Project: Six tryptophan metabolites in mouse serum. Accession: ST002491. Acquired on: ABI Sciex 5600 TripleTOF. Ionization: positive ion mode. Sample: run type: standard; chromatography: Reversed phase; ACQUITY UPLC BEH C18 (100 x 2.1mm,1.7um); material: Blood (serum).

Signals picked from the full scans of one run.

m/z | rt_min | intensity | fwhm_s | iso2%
299.110 | 0.20 | 7.6e1 | 12 | -
241.069 | 0.20 | 6.5e1 | 10 | -
277.862 | 0.24 | 2.4e2 | 19 | -
273.891 | 0.24 | 1.1e2 | 21 | -
216.130 | 0.24 | 1.1e2 | 24 | -
127.974 | 0.24 | 8.6e1 | 24 | -
129.934 | 0.24 | 5.2e1 | 14 | -
135.082 | 0.24 | 4.4e1 | 21 | -
281.901 | 0.28 | 6.6e1 | 21 | -
291.861 | 0.28 | 6.3e1 | 14 | -
271.262 | 0.32 | 5.9e1 | 17 | -
144.983 | 0.36 | 8.3e1 | 12 | -
360.208 | 0.36 | 5.8e1 | 14 | -
107.085 | 0.36 | 4.6e1 | 21 | -
453.781 | 0.40 | 1.7e2 | 24 | -
302.167 | 0.40 | 1.2e2 | 26 | -
196.913 | 0.40 | 1.0e2 | 19 | -
525.364 | 0.40 | 9.9e1 | 36 | -
166.956 | 0.40 | 9.6e1 | 24 | -
219.174 | 0.40 | 9.2e1 | 17 | -
355.068 | 0.40 | 9.0e1 | 17 | -
177.089 | 0.40 | 8.6e1 | 55 | -
229.103 | 0.40 | 8.0e1 | 24 | -
175.978 | 0.40 | 7.6e1 | 24 | -
241.251 | 0.40 | 6.7e1 | 43 | -
143.934 | 0.40 | 6.6e1 | 17 | -
75.026 | 0.40 | 6.4e1 | 26 | -
245.100 | 0.40 | 6.0e1 | 17 | -
221.887 | 0.40 | 5.0e1 | 17 | -
67.021 | 0.40 | 4.5e1 | 14 | -
117.091 | 0.40 | 4.2e1 | 12 | -
239.163 | 0.44 | 7.7e1 | 29 | -
150.930 | 0.48 | 6.6e1 | 24 | -
517.301 | 0.52 | 6.2e1 | 21 | -
196.917 | 0.56 | 7.0e1 | 31 | -
313.144 | 0.56 | 6.1e1 | 12 | -
209.944 | 0.60 | 9.7e1 | 14 | -
253.909 | 0.60 | 8.8e1 | 45 | -
327.078 | 0.60 | 8.7e1 | 26 | -
216.129 | 0.60 | 8.2e1 | 33 | -
